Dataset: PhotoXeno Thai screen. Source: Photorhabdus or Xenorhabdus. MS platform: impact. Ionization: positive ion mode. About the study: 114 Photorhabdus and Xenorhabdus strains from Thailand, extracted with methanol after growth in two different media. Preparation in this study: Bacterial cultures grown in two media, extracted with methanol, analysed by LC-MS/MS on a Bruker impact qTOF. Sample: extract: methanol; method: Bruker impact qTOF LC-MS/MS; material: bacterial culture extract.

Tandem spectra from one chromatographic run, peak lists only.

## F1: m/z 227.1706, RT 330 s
mz 183.0900; h 999
mz 110.0709; h 458
mz 155.0595; h 387
mz 130.0655; h 330
mz 153.1007; h 286
mz 181.0935; h 264
mz 160.0585; h 255
mz 123.0890; h 242
mz 106.0650; h 229
mz 163.1231; h 220
mz 125.0711; h 216
mz 129.0717; h 207
mz 185.0721; h 207
mz 132.0762; h 202
mz 184.0917; h 202
mz 182.0850; h 198
mz 95.0840; h 189
mz 107.0557; h 189

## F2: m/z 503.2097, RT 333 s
mz 229.0970; h 999
mz 184.0757; h 447
mz 130.0641; h 114
mz 230.1008; h 114
mz 183.0916; h 105
mz 213.1230; h 94
mz 116.0696; h 76
mz 188.0710; h 73
mz 283.1456; h 47
mz 503.2139; h 46
mz 185.0793; h 45
mz 257.0916; h 39
mz 328.1655; h 34
mz 148.0601; h 33
mz 146.0603; h 28
mz 199.1078; h 27
mz 120.0800; h 26
mz 231.1098; h 26

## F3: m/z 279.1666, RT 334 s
mz 120.0802; h 999
mz 220.0881; h 403
mz 192.0929; h 352
mz 191.0855; h 205
mz 103.0530; h 189
mz 267.1367; h 92
mz 202.0776; h 82
mz 203.0840; h 82
mz 121.0826; h 78
mz 193.0965; h 59
mz 129.1017; h 57
mz 205.1006; h 52
mz 163.0497; h 47
mz 204.0912; h 44
mz 110.0704; h 41
mz 221.0911; h 39
mz 219.0801; h 36
mz 95.0848; h 26

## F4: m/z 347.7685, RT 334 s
mz 114.0903; h 999
mz 100.1109; h 486
mz 142.0857; h 345
mz 128.1065; h 173
mz 227.1770; h 148
mz 199.1801; h 145
mz 343.2822; h 84
mz 244.2131; h 78
mz 340.2628; h 71
mz 156.1024; h 68
mz 115.0943; h 59
mz 185.1651; h 56
mz 101.1138; h 44
mz 230.1963; h 40
mz 143.0886; h 32
mz 131.1296; h 32
mz 213.1694; h 31
mz 200.1840; h 20

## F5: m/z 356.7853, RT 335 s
mz 100.1108; h 999
mz 128.1063; h 625
mz 156.1016; h 208
mz 114.0912; h 70
mz 199.1804; h 69
mz 101.1142; h 61
mz 129.1090; h 46
mz 230.1974; h 46
mz 213.1710; h 37
mz 241.1914; h 35
mz 227.1761; h 29

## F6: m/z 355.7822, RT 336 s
mz 100.1109; h 999
mz 128.1064; h 439
mz 156.1014; h 322
mz 354.2747; h 160
mz 199.1805; h 152
mz 227.1752; h 120
mz 355.7863; h 118
mz 230.1974; h 82
mz 114.0907; h 81
mz 241.1909; h 76
mz 101.1143; h 68
mz 142.0860; h 48
mz 340.2701; h 47
mz 213.1703; h 38
mz 129.1086; h 38
mz 131.1286; h 30
mz 157.1053; h 29
mz 213.1965; h 25

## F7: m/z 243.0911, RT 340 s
mz 120.0800; h 999
mz 98.0591; h 291
mz 110.0698; h 266
mz 228.0709; h 201
mz 154.0714; h 195
mz 103.0531; h 189
mz 130.0631; h 151
mz 95.0837; h 102
mz 134.0940; h 92
mz 121.0827; h 89
mz 105.0437; h 82
mz 109.1007; h 81
mz 141.1114; h 66
mz 164.1082; h 66
mz 140.1454; h 65
mz 105.0679; h 64
mz 123.0416; h 61
mz 109.0659; h 58

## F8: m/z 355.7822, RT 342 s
mz 100.1109; h 999
mz 114.0906; h 300
mz 128.1063; h 270
mz 142.0858; h 251
mz 156.1015; h 204
mz 354.2755; h 199
mz 227.1766; h 190
mz 199.1804; h 189
mz 355.7863; h 156
mz 340.2617; h 98
mz 244.2130; h 94
mz 241.1913; h 84
mz 101.1142; h 64
mz 343.2815; h 46
mz 213.1957; h 40
mz 131.1287; h 30
mz 228.1796; h 27
mz 200.1836; h 22

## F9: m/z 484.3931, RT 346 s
mz 116.0691; h 999
mz 213.1230; h 907
mz 129.1028; h 582
mz 144.0429; h 529
mz 120.0803; h 437
mz 110.0711; h 369
mz 229.1032; h 354
mz 260.1983; h 291
mz 209.1666; h 271
mz 239.1040; h 262
mz 158.0991; h 257
mz 391.3033; h 257
mz 296.1630; h 242
mz 236.1862; h 228
mz 183.1488; h 218
mz 244.1461; h 213
mz 176.0520; h 209
mz 235.1057; h 209

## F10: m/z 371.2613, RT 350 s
mz 129.1015; h 999
mz 143.1173; h 426
mz 363.9472; h 334
mz 257.1970; h 305
mz 171.1120; h 224
mz 147.1125; h 201
mz 95.0846; h 192
mz 371.2666; h 175
mz 185.1655; h 155
mz 260.1967; h 154
mz 294.8935; h 148
mz 364.2807; h 139
mz 213.1596; h 135
mz 213.1228; h 110
mz 295.2270; h 109
mz 109.1004; h 105
mz 114.0904; h 102
mz 130.0856; h 92

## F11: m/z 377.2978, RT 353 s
mz 142.0857; h 999
mz 227.1753; h 891
mz 340.2596; h 812
mz 114.0904; h 520
mz 188.1755; h 482
mz 283.7179; h 312
mz 377.3017; h 220
mz 196.1333; h 220
mz 199.1802; h 183
mz 255.1702; h 118
mz 341.2628; h 118
mz 301.2585; h 106
mz 157.1378; h 93
mz 284.2198; h 89
mz 171.1493; h 78
mz 143.0887; h 77
mz 228.1788; h 62
mz 185.1645; h 58

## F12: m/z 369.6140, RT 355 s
mz 129.1018; h 999
mz 363.9478; h 627
mz 364.2810; h 342
mz 365.9529; h 317
mz 294.8930; h 298
mz 257.1984; h 297
mz 366.2862; h 274
mz 95.0839; h 260
mz 295.2273; h 218
mz 143.1175; h 177
mz 109.1003; h 169
mz 116.0694; h 143
mz 357.9395; h 143
mz 358.2743; h 126
mz 310.2748; h 114
mz 123.1161; h 111
mz 171.1125; h 101
mz 359.9467; h 96

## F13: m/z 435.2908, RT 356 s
mz 279.1700; h 999
mz 269.1857; h 418
mz 116.0695; h 283
mz 128.1067; h 270
mz 166.0865; h 243
mz 156.1012; h 226
mz 280.1732; h 207
mz 435.2936; h 151
mz 173.1278; h 137
mz 143.1168; h 119
mz 398.3142; h 112
mz 129.1038; h 106
mz 340.2585; h 94
mz 270.1879; h 93
mz 398.8143; h 86
mz 171.1131; h 70
mz 275.1701; h 65
mz 107.0489; h 63

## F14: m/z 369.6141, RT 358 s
mz 129.1015; h 999
mz 363.9461; h 403
mz 257.1971; h 348
mz 294.8920; h 341
mz 95.0844; h 240
mz 365.9523; h 195
mz 364.2816; h 194
mz 295.2269; h 172
mz 109.1000; h 122
mz 366.2859; h 101
mz 310.2722; h 94
mz 97.1001; h 86
mz 289.2165; h 83
mz 357.9385; h 76
mz 354.2679; h 65
mz 360.2770; h 60

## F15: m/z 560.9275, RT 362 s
mz 374.2903; h 999
mz 560.9313; h 390
mz 374.9588; h 227
mz 369.9532; h 127
mz 385.2930; h 80
mz 370.2885; h 69
mz 375.2931; h 53
mz 129.1014; h 50
mz 368.2868; h 45
mz 441.8343; h 34
mz 385.7938; h 30

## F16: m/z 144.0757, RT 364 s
mz 115.0533; h 999
mz 144.0796; h 802
mz 117.0569; h 795
mz 117.0680; h 438
mz 142.0642; h 168
mz 116.0560; h 144
mz 127.0536; h 107
mz 128.0486; h 84
mz 118.0614; h 77
mz 103.0525; h 54
mz 102.0445; h 48
mz 129.0545; h 40
mz 126.0452; h 29
mz 104.0501; h 23
mz 105.0443; h 21

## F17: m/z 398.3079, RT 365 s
mz 142.0857; h 999
mz 114.0903; h 796
mz 340.2593; h 763
mz 227.1755; h 502
mz 199.1804; h 355
mz 374.2899; h 266
mz 343.2816; h 247
mz 370.2905; h 229
mz 129.1013; h 221
mz 398.3118; h 207
mz 385.2931; h 188
mz 341.2624; h 176
mz 255.1704; h 108
mz 370.9586; h 96
mz 143.0888; h 91
mz 285.2290; h 79
mz 230.1976; h 77
mz 257.1972; h 67

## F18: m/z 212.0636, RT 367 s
mz 98.0591; h 999
mz 167.0604; h 667
mz 154.0726; h 474
mz 114.0914; h 403
mz 183.1490; h 380
mz 140.0497; h 348
mz 185.0718; h 300
mz 138.1268; h 284
mz 155.1518; h 235
mz 168.0614; h 219
mz 123.0541; h 177
mz 127.0867; h 171
mz 194.1188; h 161
mz 115.0508; h 158
mz 167.1534; h 158
mz 194.0646; h 158
mz 116.0031; h 151
mz 141.0529; h 142

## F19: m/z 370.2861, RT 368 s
mz 370.2899; h 999
mz 129.1016; h 310
mz 364.2865; h 216
mz 368.2863; h 149
mz 294.8921; h 110
mz 257.1971; h 90
mz 364.9524; h 59
mz 295.2268; h 50
mz 324.2891; h 35
mz 95.0846; h 34
mz 97.1000; h 33
mz 289.2165; h 32
mz 360.2748; h 31
mz 354.2698; h 25
mz 358.9452; h 23
mz 335.7472; h 22
mz 109.1000; h 19
mz 365.2865; h 18

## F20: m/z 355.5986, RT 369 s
mz 129.1009; h 999
mz 349.9329; h 873
mz 350.2659; h 536
mz 294.8920; h 526
mz 95.0836; h 358
mz 307.1189; h 357
mz 257.1971; h 344
mz 116.0705; h 325
mz 123.1159; h 298
mz 343.9238; h 262
mz 344.2582; h 249
mz 353.1227; h 193
mz 295.2269; h 173
mz 130.0851; h 171
mz 289.2176; h 148
mz 268.2258; h 142
mz 250.2185; h 136
mz 120.0804; h 116

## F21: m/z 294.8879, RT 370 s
mz 129.1017; h 999
mz 294.8922; h 331
mz 95.0844; h 239
mz 257.1979; h 197
mz 109.1003; h 108
mz 101.1052; h 96
mz 130.1048; h 90
mz 222.1577; h 79
mz 123.1160; h 69
mz 105.0689; h 65
mz 201.1233; h 63
mz 281.2047; h 62
mz 289.2171; h 57
mz 240.1698; h 54
mz 147.1168; h 53
mz 205.1331; h 52
mz 156.1021; h 52
mz 293.2160; h 50

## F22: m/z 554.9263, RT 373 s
mz 554.9310; h 999
mz 129.1008; h 201
mz 116.0693; h 121
mz 385.2915; h 112
mz 374.2896; h 103
mz 340.2585; h 83
mz 257.1969; h 81
mz 545.4149; h 57
mz 378.2813; h 47
mz 434.8339; h 44
mz 213.1249; h 44
mz 385.7952; h 40
mz 341.2630; h 40
mz 227.1720; h 38
mz 312.2890; h 38
mz 370.2902; h 38
mz 441.8319; h 37
mz 547.9220; h 35

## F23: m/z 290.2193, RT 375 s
mz 129.1017; h 999
mz 257.1972; h 323
mz 266.2033; h 248
mz 275.2076; h 200
mz 95.0846; h 151
mz 147.1127; h 137
mz 109.1003; h 127
mz 130.0857; h 116
mz 120.0800; h 87
mz 101.1056; h 87
mz 258.1978; h 80
mz 284.2201; h 78
mz 130.1042; h 72
mz 270.2056; h 68
mz 266.7048; h 66
mz 276.2099; h 64
mz 240.1697; h 52
mz 211.1433; h 51

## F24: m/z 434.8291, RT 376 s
mz 434.8334; h 999
mz 279.1702; h 252
mz 129.1019; h 227
mz 374.2888; h 212
mz 425.8285; h 212
mz 269.1852; h 109
mz 257.1964; h 99
mz 385.2921; h 98
mz 128.1061; h 90
mz 340.2581; h 90
mz 166.0868; h 80
mz 156.1006; h 62
mz 275.2069; h 56
mz 280.1733; h 56
mz 426.3258; h 55
mz 365.9520; h 51
mz 310.2755; h 46
mz 432.2089; h 44

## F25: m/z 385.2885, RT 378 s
mz 184.0752; h 999
mz 229.0975; h 784
mz 207.1132; h 278
mz 130.0646; h 246
mz 129.1020; h 235
mz 183.0916; h 182
mz 374.2899; h 170
mz 185.0790; h 112
mz 188.0703; h 99
mz 208.1164; h 77
mz 385.2930; h 77
mz 116.0694; h 74
mz 367.1684; h 72
mz 315.1681; h 70
mz 214.9888; h 69
mz 220.0867; h 56
mz 130.1035; h 55
mz 235.1089; h 53

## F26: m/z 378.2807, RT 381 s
mz 129.1016; h 999
mz 185.1651; h 365
mz 257.1975; h 216
mz 120.0798; h 172
mz 213.1594; h 144
mz 130.1051; h 119
mz 95.0849; h 97
mz 166.0871; h 85
mz 279.1679; h 78
mz 240.1707; h 73
mz 376.7784; h 67
mz 195.1492; h 66
mz 205.1340; h 64
mz 112.0745; h 59
mz 222.1600; h 54
mz 114.0914; h 51
mz 186.1678; h 47
mz 212.1757; h 46

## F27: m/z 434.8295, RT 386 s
mz 434.8335; h 999
mz 129.1012; h 645
mz 174.0535; h 224
mz 279.1686; h 206
mz 340.2583; h 184
mz 114.0900; h 171
mz 257.1972; h 167
mz 425.8304; h 160
mz 374.2899; h 151
mz 426.3266; h 138
mz 173.1285; h 135
mz 433.2975; h 135
mz 385.2932; h 129
mz 378.9607; h 128
mz 272.1760; h 127
mz 310.2753; h 125
mz 116.0699; h 122
mz 142.0860; h 117

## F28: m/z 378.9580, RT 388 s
mz 378.9617; h 999
mz 374.9619; h 345
mz 375.2962; h 339
mz 129.1015; h 191
mz 372.9580; h 116
mz 373.2912; h 101
mz 369.2918; h 91
mz 368.9579; h 72
mz 376.7796; h 64
mz 294.8930; h 63
mz 257.1972; h 52
mz 375.9634; h 51
mz 295.2264; h 37
mz 377.2801; h 30
mz 371.2890; h 26
mz 95.0844; h 22
mz 369.9561; h 19
mz 364.9460; h 16

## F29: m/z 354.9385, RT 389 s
mz 349.2769; h 999
mz 349.7779; h 395
mz 331.7579; h 172
mz 327.2647; h 152
mz 129.1018; h 139
mz 327.7642; h 134
mz 332.2601; h 91
mz 295.2292; h 88
mz 322.7532; h 88
mz 350.2772; h 88
mz 300.7395; h 87
mz 309.7454; h 80
mz 294.8924; h 59
mz 323.2576; h 54
mz 95.0845; h 53
mz 340.0941; h 48
mz 257.1988; h 48
mz 126.0891; h 40

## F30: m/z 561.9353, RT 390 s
mz 561.9389; h 999
mz 129.1010; h 99
mz 385.2915; h 52
mz 441.8412; h 34
mz 116.0699; h 34
mz 257.1977; h 30
mz 287.1027; h 23
mz 552.9342; h 22
mz 385.7937; h 22
mz 553.4306; h 21
mz 442.3435; h 20
mz 326.3047; h 18
mz 213.1248; h 18
mz 281.1003; h 18
mz 374.9612; h 17
mz 375.2935; h 14
mz 378.9641; h 14
mz 497.8889; h 14

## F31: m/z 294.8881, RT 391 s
mz 129.1015; h 999
mz 257.1972; h 315
mz 275.2083; h 231
mz 266.2021; h 164
mz 147.1129; h 153
mz 130.0852; h 142
mz 95.0844; h 135
mz 280.8813; h 118
mz 276.2097; h 94
mz 274.8781; h 74
mz 101.1062; h 74
mz 109.1002; h 71
mz 266.7044; h 69
mz 130.1040; h 61
mz 240.1712; h 59
mz 258.1864; h 52
mz 281.2148; h 51
mz 270.2059; h 49

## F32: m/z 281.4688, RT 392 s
mz 129.1015; h 999
mz 257.1974; h 408
mz 220.0884; h 202
mz 95.0844; h 125
mz 101.1062; h 91
mz 130.1046; h 67
mz 222.1600; h 58
mz 240.1707; h 57
mz 258.2000; h 50
mz 107.0845; h 50
mz 205.1010; h 45
mz 97.1000; h 45
mz 205.1333; h 38
mz 221.0920; h 38
mz 212.1755; h 38
mz 121.1001; h 35
mz 235.1111; h 34
mz 109.1003; h 31

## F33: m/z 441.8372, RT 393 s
mz 441.8416; h 999
mz 129.1013; h 170
mz 432.8365; h 142
mz 433.3377; h 80
mz 257.1971; h 63
mz 324.2896; h 52
mz 245.1860; h 49
mz 201.1229; h 43
mz 275.2073; h 41
mz 147.1123; h 40
mz 173.1283; h 34
mz 403.3019; h 30
mz 130.0854; h 30
mz 322.7448; h 28
mz 385.2913; h 23
mz 374.9611; h 20
mz 266.2018; h 18
mz 433.8393; h 18

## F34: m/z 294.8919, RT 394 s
mz 129.1015; h 999
mz 257.1971; h 304
mz 275.2083; h 232
mz 266.2023; h 225
mz 147.1127; h 155
mz 294.8957; h 146
mz 95.0844; h 130
mz 280.8814; h 126
mz 276.2090; h 114
mz 130.0853; h 101
mz 270.2057; h 80
mz 274.8775; h 77
mz 101.1061; h 76
mz 281.2142; h 76
mz 109.1000; h 64
mz 266.7031; h 59
mz 130.1046; h 56
mz 240.1707; h 54

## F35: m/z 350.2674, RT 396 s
mz 129.1013; h 999
mz 290.2217; h 324
mz 333.2198; h 279
mz 291.2327; h 248
mz 336.9056; h 232
mz 95.0844; h 223
mz 162.0392; h 223
mz 257.1969; h 223
mz 346.2608; h 223
mz 218.0439; h 216
mz 294.8865; h 207
mz 130.0633; h 191
mz 142.0855; h 187
mz 130.0502; h 185
mz 347.1360; h 180
mz 216.1049; h 169
mz 350.2715; h 164
mz 347.1988; h 158

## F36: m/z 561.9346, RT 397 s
mz 561.9396; h 999
mz 435.8426; h 262
mz 129.1017; h 164
mz 436.3439; h 144
mz 385.2902; h 115
mz 441.8431; h 61
mz 257.1974; h 53
mz 434.8326; h 47
mz 442.3408; h 47
mz 326.3044; h 46
mz 116.0699; h 44
mz 435.3320; h 41
mz 213.1211; h 37
mz 552.4231; h 33
mz 426.8360; h 32
mz 243.1786; h 29
mz 436.8449; h 28
mz 427.3359; h 27

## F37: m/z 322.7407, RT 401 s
mz 129.1015; h 999
mz 129.0691; h 322
mz 257.1986; h 190
mz 275.2074; h 154
mz 157.0652; h 128
mz 147.1129; h 101
mz 130.0870; h 98
mz 304.1537; h 94
mz 95.0847; h 91
mz 101.1061; h 89
mz 133.0642; h 75
mz 175.0752; h 72
mz 109.1006; h 72
mz 131.0493; h 70
mz 130.1035; h 69
mz 273.0758; h 69
mz 240.1707; h 68
mz 255.0653; h 61

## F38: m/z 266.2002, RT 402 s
mz 129.1010; h 999
mz 95.0841; h 408
mz 257.1980; h 258
mz 266.2023; h 232
mz 147.1113; h 152
mz 260.8616; h 125
mz 101.1063; h 109
mz 130.0868; h 106
mz 109.1004; h 73
mz 107.0834; h 69
mz 134.9563; h 62
mz 137.0961; h 60
mz 105.0674; h 59
mz 120.0794; h 57
mz 216.1723; h 56
mz 258.1927; h 56
mz 240.1792; h 53
mz 222.1827; h 52

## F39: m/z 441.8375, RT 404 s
mz 441.8414; h 999
mz 129.1016; h 188
mz 432.8363; h 152
mz 245.1858; h 89
mz 433.3370; h 85
mz 257.1979; h 69
mz 201.1240; h 64
mz 173.1293; h 63
mz 324.2884; h 53
mz 147.1123; h 41
mz 275.2075; h 38
mz 433.8387; h 33
mz 130.0866; h 31
mz 403.3021; h 30
mz 385.2935; h 30
mz 314.2089; h 28
mz 322.7444; h 24
mz 325.2924; h 18

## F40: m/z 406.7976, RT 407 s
mz 129.1016; h 999
mz 378.9619; h 240
mz 379.2932; h 227
mz 385.2917; h 225
mz 257.1975; h 217
mz 403.3033; h 186
mz 373.2944; h 181
mz 384.2951; h 149
mz 402.9684; h 148
mz 116.0720; h 138
mz 238.1531; h 132
mz 378.2886; h 124
mz 374.9618; h 119
mz 324.2898; h 116
mz 130.1048; h 114
mz 109.1025; h 108
mz 152.1057; h 107
mz 393.9617; h 98

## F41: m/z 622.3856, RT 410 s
mz 622.3932; h 999
mz 213.1229; h 633
mz 233.1652; h 274
mz 120.0800; h 259
mz 492.3153; h 197
mz 388.2549; h 188
mz 275.1705; h 138
mz 147.1114; h 102
mz 548.8595; h 97
mz 492.8170; h 95
mz 214.1248; h 82
mz 261.1581; h 69
mz 257.1587; h 67
mz 560.9313; h 65
mz 116.0698; h 65
mz 366.2762; h 63
mz 487.3242; h 60
mz 258.1447; h 54

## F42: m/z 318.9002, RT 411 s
mz 129.1016; h 999
mz 318.9034; h 475
mz 302.2132; h 275
mz 129.0700; h 225
mz 312.8994; h 186
mz 162.9741; h 174
mz 257.1974; h 163
mz 95.0840; h 142
mz 170.1526; h 125
mz 305.2228; h 119
mz 109.0999; h 118
mz 316.1681; h 118
mz 304.8862; h 111
mz 130.0866; h 108
mz 294.2135; h 103
mz 147.1144; h 102
mz 302.7143; h 100
mz 304.1571; h 100

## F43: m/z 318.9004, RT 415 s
mz 129.0686; h 999
mz 129.1019; h 780
mz 133.0638; h 284
mz 130.0710; h 162
mz 95.0841; h 160
mz 157.0646; h 156
mz 162.9750; h 137
mz 132.0788; h 108
mz 192.0991; h 104
mz 96.0805; h 96
mz 114.0900; h 95
mz 222.1587; h 90
mz 193.1310; h 86
mz 156.1397; h 80
mz 142.0650; h 79
mz 109.0992; h 76
mz 190.0318; h 75
mz 157.0965; h 70

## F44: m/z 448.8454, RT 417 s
mz 448.8489; h 999
mz 129.1020; h 215
mz 439.8441; h 118
mz 440.3444; h 101
mz 257.1971; h 94
mz 245.1863; h 93
mz 173.1285; h 79
mz 201.1231; h 56
mz 275.2079; h 43
mz 130.0857; h 40
mz 147.1127; h 38
mz 338.3048; h 33
mz 403.3017; h 32
mz 322.7443; h 29
mz 440.8458; h 26
mz 385.2928; h 25
mz 314.2097; h 17
mz 95.0838; h 16

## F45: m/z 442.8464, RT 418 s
mz 442.8498; h 999
mz 129.1016; h 235
mz 433.8435; h 161
mz 245.1861; h 115
mz 434.3451; h 79
mz 173.1281; h 74
mz 257.1972; h 72
mz 147.1125; h 54
mz 201.1241; h 51
mz 130.0859; h 50
mz 326.3058; h 49
mz 322.7445; h 47
mz 275.2082; h 46
mz 434.8459; h 34
mz 385.2924; h 30
mz 403.3022; h 29
mz 130.1043; h 25
mz 314.2065; h 22

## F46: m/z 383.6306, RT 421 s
mz 129.1021; h 999
mz 377.9619; h 513
mz 378.2941; h 507
mz 303.0994; h 302
mz 257.1965; h 244
mz 376.7788; h 234
mz 294.8941; h 196
mz 308.9750; h 196
mz 95.0848; h 159
mz 214.9866; h 134
mz 377.2822; h 131
mz 235.1115; h 114
mz 364.9514; h 111
mz 130.1046; h 110
mz 109.0997; h 109
mz 295.2283; h 105
mz 136.9725; h 102
mz 372.2890; h 100

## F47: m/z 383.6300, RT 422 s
mz 129.1020; h 999
mz 377.9638; h 591
mz 294.8921; h 333
mz 378.2941; h 330
mz 376.7807; h 284
mz 95.0842; h 277
mz 308.9750; h 234
mz 295.2275; h 213
mz 257.1973; h 196
mz 303.0990; h 189
mz 214.9893; h 180
mz 379.2939; h 179
mz 377.2832; h 174
mz 109.0998; h 161
mz 369.9539; h 151
mz 370.2872; h 137
mz 304.1038; h 136
mz 368.2760; h 134

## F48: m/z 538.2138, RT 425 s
mz 285.1237; h 999
mz 217.0608; h 601
mz 129.1014; h 231
mz 286.1266; h 226
mz 267.1131; h 155
mz 145.0751; h 133
mz 129.0687; h 130
mz 377.7960; h 125
mz 304.1549; h 112
mz 399.6904; h 105
mz 295.1649; h 78
mz 378.2939; h 77
mz 218.0665; h 67
mz 118.0632; h 67
mz 185.1658; h 67
mz 144.0424; h 64
mz 241.1354; h 60
mz 257.1952; h 58

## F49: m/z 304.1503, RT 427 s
mz 129.0694; h 999
mz 133.0642; h 272
mz 115.0535; h 133
mz 157.0645; h 119
mz 128.0612; h 116
mz 130.0726; h 103
mz 132.0801; h 69
mz 129.1015; h 59
mz 192.1011; h 41
mz 175.0760; h 38
mz 105.0690; h 27
mz 244.1325; h 23
mz 174.0908; h 21

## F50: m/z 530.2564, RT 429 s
mz 129.1018; h 999
mz 304.1544; h 954
mz 245.1855; h 493
mz 116.0698; h 392
mz 371.7959; h 359
mz 257.1490; h 331
mz 129.0686; h 316
mz 213.1603; h 266
mz 211.1439; h 253
mz 175.0737; h 233
mz 155.1169; h 210
mz 257.1987; h 195
mz 442.3452; h 192
mz 420.2888; h 177
mz 267.1309; h 175
mz 241.1360; h 172
mz 355.2101; h 172
mz 140.0695; h 170

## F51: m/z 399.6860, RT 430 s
mz 304.1534; h 999
mz 399.6890; h 627
mz 129.1007; h 581
mz 132.1013; h 491
mz 144.0649; h 373
mz 116.0692; h 372
mz 175.0845; h 282
mz 286.1193; h 261
mz 305.1578; h 260
mz 129.0697; h 230
mz 268.1070; h 225
mz 192.1017; h 209
mz 374.2890; h 168
mz 198.1497; h 165
mz 385.1872; h 162
mz 133.0634; h 160
mz 157.0669; h 147
mz 109.0998; h 133

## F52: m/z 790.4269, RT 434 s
mz 296.1224; h 999
mz 528.2441; h 698
mz 429.1776; h 626
mz 629.3640; h 614
mz 447.1873; h 510
mz 175.0865; h 480
mz 304.1554; h 446
mz 286.1177; h 438
mz 546.2581; h 435
mz 144.0651; h 424
mz 385.1859; h 422
mz 245.1864; h 408
mz 467.2833; h 394
mz 116.0693; h 368
mz 529.2459; h 320
mz 328.1329; h 296
mz 344.1258; h 267
mz 630.3617; h 257

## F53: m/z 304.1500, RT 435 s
mz 129.0692; h 999
mz 133.0641; h 266
mz 157.0642; h 139
mz 115.0535; h 124
mz 144.0799; h 111
mz 130.0723; h 110
mz 128.0614; h 78
mz 135.0440; h 56
mz 129.1016; h 52
mz 132.0805; h 44
mz 184.0761; h 39
mz 257.1648; h 38
mz 175.0742; h 36
mz 131.0480; h 36
mz 134.0672; h 31
mz 192.1019; h 29
mz 155.0596; h 27
mz 105.0687; h 23

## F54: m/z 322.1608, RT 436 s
mz 129.0691; h 999
mz 133.0643; h 248
mz 157.0647; h 128
mz 115.0533; h 127
mz 130.0724; h 105
mz 128.0613; h 63
mz 132.0800; h 58
mz 192.1020; h 57
mz 175.0753; h 53
mz 174.0911; h 29
mz 134.0675; h 27

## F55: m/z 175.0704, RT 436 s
mz 132.0440; h 999
mz 128.0485; h 756
mz 118.0637; h 686
mz 104.0488; h 330
mz 101.0013; h 325
mz 117.0556; h 307
mz 115.0523; h 210
mz 146.0600; h 190
mz 129.0693; h 159
mz 129.0504; h 113
mz 106.9952; h 93
mz 127.0544; h 89
mz 119.0604; h 87
mz 130.0393; h 87
mz 137.1077; h 87
mz 119.0680; h 82
mz 144.0822; h 78
mz 134.0599; h 76

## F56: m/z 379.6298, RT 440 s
mz 129.1013; h 999
mz 377.7924; h 499
mz 373.9651; h 314
mz 120.0792; h 307
mz 132.1010; h 301
mz 369.2815; h 251
mz 257.1969; h 241
mz 294.8925; h 241
mz 369.7809; h 234
mz 303.0983; h 199
mz 372.9589; h 163
mz 373.2921; h 149
mz 376.7835; h 146
mz 130.0484; h 133
mz 368.2898; h 133
mz 324.2912; h 117
mz 374.2961; h 112
mz 370.2869; h 103

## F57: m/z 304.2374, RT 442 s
mz 144.0802; h 999
mz 257.1650; h 411
mz 172.0759; h 404
mz 240.1381; h 284
mz 198.0913; h 237
mz 201.1022; h 226
mz 197.0837; h 225
mz 129.1012; h 214
mz 258.1680; h 119
mz 145.0827; h 114
mz 184.0752; h 92
mz 173.1073; h 90
mz 159.0924; h 77
mz 241.1424; h 60
mz 95.0844; h 57
mz 130.0657; h 48
mz 173.0797; h 47
mz 117.0684; h 43

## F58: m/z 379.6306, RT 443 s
mz 129.1014; h 999
mz 120.0805; h 325
mz 303.1697; h 325
mz 257.1653; h 300
mz 376.7765; h 291
mz 294.8946; h 290
mz 373.2905; h 271
mz 303.0990; h 238
mz 257.1950; h 234
mz 373.9609; h 234
mz 368.2920; h 187
mz 374.3003; h 181
mz 377.7922; h 169
mz 372.9582; h 165
mz 97.0998; h 155
mz 295.2282; h 152
mz 367.9596; h 118
mz 364.9461; h 113

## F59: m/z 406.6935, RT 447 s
mz 406.6973; h 999
mz 350.1552; h 276
mz 350.6571; h 95
mz 384.6863; h 89
mz 130.0646; h 89
mz 397.6927; h 77
mz 327.1544; h 74
mz 328.1427; h 55
mz 341.1513; h 45
mz 375.6790; h 42
mz 398.1920; h 38
mz 327.6548; h 29
mz 385.1867; h 27
mz 284.1169; h 25
mz 293.1208; h 22
mz 305.1389; h 22
mz 271.1096; h 19
mz 154.0858; h 18

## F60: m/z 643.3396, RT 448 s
mz 413.1819; h 999
mz 159.0919; h 700
mz 130.0652; h 500
mz 512.2497; h 479
mz 296.1240; h 339
mz 431.1896; h 289
mz 270.1250; h 255
mz 284.1233; h 216
mz 312.1346; h 206
mz 530.2601; h 197
mz 330.1433; h 187
mz 116.0699; h 185
mz 129.1023; h 182
mz 574.9420; h 178
mz 255.1130; h 157
mz 572.4210; h 151
mz 571.9232; h 136
mz 414.1851; h 131

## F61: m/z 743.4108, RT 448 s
mz 512.2502; h 999
mz 197.1271; h 872
mz 225.1232; h 811
mz 413.1842; h 808
mz 471.2440; h 705
mz 159.0907; h 606
mz 129.1026; h 539
mz 130.0640; h 468
mz 469.3044; h 443
mz 530.2590; h 429
mz 612.3248; h 407
mz 743.4182; h 376
mz 431.1913; h 358
mz 270.1239; h 333
mz 312.1359; h 333
mz 155.1160; h 283
mz 169.1346; h 283
mz 513.2546; h 259

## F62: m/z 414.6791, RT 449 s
mz 130.0644; h 999
mz 129.1018; h 224
mz 335.1383; h 197
mz 313.1266; h 148
mz 116.0695; h 101
mz 170.0596; h 88
mz 131.0684; h 80
mz 149.0223; h 79
mz 312.0444; h 74
mz 159.0913; h 70
mz 132.1011; h 69
mz 336.1408; h 63
mz 100.0378; h 60
mz 397.0622; h 56
mz 184.1688; h 54
mz 361.1646; h 44
mz 314.1212; h 42
mz 313.0438; h 41

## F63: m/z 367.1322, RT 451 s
mz 367.1365; h 999
mz 281.1000; h 360
mz 195.0626; h 252
mz 129.1014; h 39
mz 282.1035; h 36
mz 196.0664; h 23
mz 109.0257; h 14
mz 283.1048; h 8

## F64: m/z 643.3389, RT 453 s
mz 367.1359; h 999
mz 129.1010; h 968
mz 613.7012; h 631
mz 258.1455; h 595
mz 328.1890; h 490
mz 441.2708; h 423
mz 581.9522; h 398
mz 580.9257; h 392
mz 300.1929; h 380
mz 574.9432; h 343
mz 279.1370; h 325
mz 295.1235; h 325
mz 116.0718; h 319
mz 130.0672; h 313
mz 155.0711; h 306
mz 450.7757; h 300
mz 130.0831; h 288
mz 343.1726; h 288

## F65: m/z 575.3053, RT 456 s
mz 245.1861; h 999
mz 211.1439; h 897
mz 239.1392; h 749
mz 303.1375; h 432
mz 331.1324; h 385
mz 255.1338; h 372
mz 204.0689; h 295
mz 167.1182; h 271
mz 283.1292; h 259
mz 155.1176; h 223
mz 259.1118; h 219
mz 287.1064; h 177
mz 259.1476; h 169
mz 352.2235; h 154
mz 396.2132; h 145
mz 246.1892; h 137
mz 211.1079; h 136
mz 287.1418; h 130

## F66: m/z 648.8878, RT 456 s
mz 328.1855; h 999
mz 329.1839; h 862
mz 441.2711; h 699
mz 187.1067; h 310
mz 129.1022; h 245
mz 300.1924; h 242
mz 554.3528; h 214
mz 428.2487; h 191
mz 330.1836; h 181
mz 642.3796; h 180
mz 211.1087; h 154
mz 442.2751; h 140
mz 541.3301; h 109
mz 229.1193; h 101
mz 563.3506; h 93
mz 648.8932; h 92
mz 258.1450; h 85
mz 316.1843; h 84

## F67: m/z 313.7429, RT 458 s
mz 129.1014; h 999
mz 293.1320; h 224
mz 193.0988; h 214
mz 112.0729; h 204
mz 250.0718; h 192
mz 95.0849; h 180
mz 126.0920; h 177
mz 97.0996; h 148
mz 207.1470; h 148
mz 165.1026; h 145
mz 139.0899; h 143
mz 253.0422; h 138
mz 130.0848; h 133
mz 158.0553; h 133
mz 264.1664; h 133
mz 152.9411; h 128
mz 285.1910; h 128
mz 222.0762; h 123

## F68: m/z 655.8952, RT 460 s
mz 342.2025; h 999
mz 329.1824; h 762
mz 455.2870; h 556
mz 225.1237; h 495
mz 187.1080; h 456
mz 243.1340; h 326
mz 314.2085; h 292
mz 428.2499; h 200
mz 642.3783; h 161
mz 343.2064; h 134
mz 568.3680; h 131
mz 456.2885; h 114
mz 143.1170; h 110
mz 298.1758; h 107
mz 655.9019; h 107
mz 541.3369; h 106
mz 330.1875; h 90
mz 570.3604; h 75

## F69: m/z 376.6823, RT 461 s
mz 130.0643; h 999
mz 376.6863; h 816
mz 129.1017; h 764
mz 131.0683; h 173
mz 101.1066; h 155
mz 354.6719; h 155
mz 170.0587; h 132
mz 257.1965; h 112
mz 367.6829; h 100
mz 95.0849; h 96
mz 130.0843; h 74
mz 274.1315; h 65
mz 120.0797; h 61
mz 240.1726; h 61
mz 355.1747; h 61
mz 195.1495; h 60
mz 312.1543; h 56
mz 170.0240; h 53

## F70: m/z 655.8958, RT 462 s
mz 342.2023; h 999
mz 329.1822; h 742
mz 455.2863; h 707
mz 225.1236; h 516
mz 243.1339; h 460
mz 314.2070; h 371
mz 187.1080; h 367
mz 428.2498; h 232
mz 343.2057; h 220
mz 568.3701; h 207
mz 456.2895; h 146
mz 330.1846; h 131
mz 642.3814; h 125
mz 298.1762; h 113
mz 570.3561; h 97
mz 143.1171; h 93
mz 655.8984; h 86
mz 534.8396; h 73

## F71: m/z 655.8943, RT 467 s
mz 342.2022; h 999
mz 225.1239; h 657
mz 329.1822; h 548
mz 455.2843; h 504
mz 187.1084; h 486
mz 243.1329; h 372
mz 568.3693; h 245
mz 343.2055; h 231
mz 314.2083; h 223
mz 330.1833; h 174
mz 570.3533; h 174
mz 428.2506; h 159
mz 456.2876; h 151
mz 541.3364; h 143
mz 387.6960; h 129
mz 535.3398; h 126
mz 646.8948; h 120
mz 226.1276; h 115

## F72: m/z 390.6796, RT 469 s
mz 129.1017; h 999
mz 136.9735; h 374
mz 385.2933; h 315
mz 95.0843; h 224
mz 133.0999; h 218
mz 130.0641; h 209
mz 257.1954; h 190
mz 149.0218; h 159
mz 317.2472; h 157
mz 121.0999; h 142
mz 144.0813; h 136
mz 214.9851; h 128
mz 146.0597; h 124
mz 109.1000; h 111
mz 385.7921; h 108
mz 193.1344; h 99
mz 205.1336; h 95
mz 130.1054; h 94

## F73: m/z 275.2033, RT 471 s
mz 129.1006; h 999
mz 197.1276; h 465
mz 192.0947; h 310
mz 124.1108; h 227
mz 169.1313; h 209
mz 134.9787; h 184
mz 240.1765; h 170
mz 117.0691; h 159
mz 123.0047; h 141
mz 213.0767; h 137
mz 98.0636; h 123
mz 114.1004; h 123
mz 150.9977; h 123
mz 177.1357; h 123
mz 161.0751; h 119
mz 179.1330; h 119
mz 205.1029; h 119
mz 148.0725; h 115

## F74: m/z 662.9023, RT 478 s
mz 329.1826; h 999
mz 239.1391; h 865
mz 187.1076; h 784
mz 356.2177; h 685
mz 257.1496; h 562
mz 328.2231; h 320
mz 469.3009; h 313
mz 143.1178; h 309
mz 225.1229; h 306
mz 298.1754; h 288
mz 168.1023; h 286
mz 342.2030; h 261
mz 343.1998; h 239
mz 201.1234; h 233
mz 357.2183; h 216
mz 213.1388; h 205
mz 253.1543; h 186
mz 243.1336; h 185
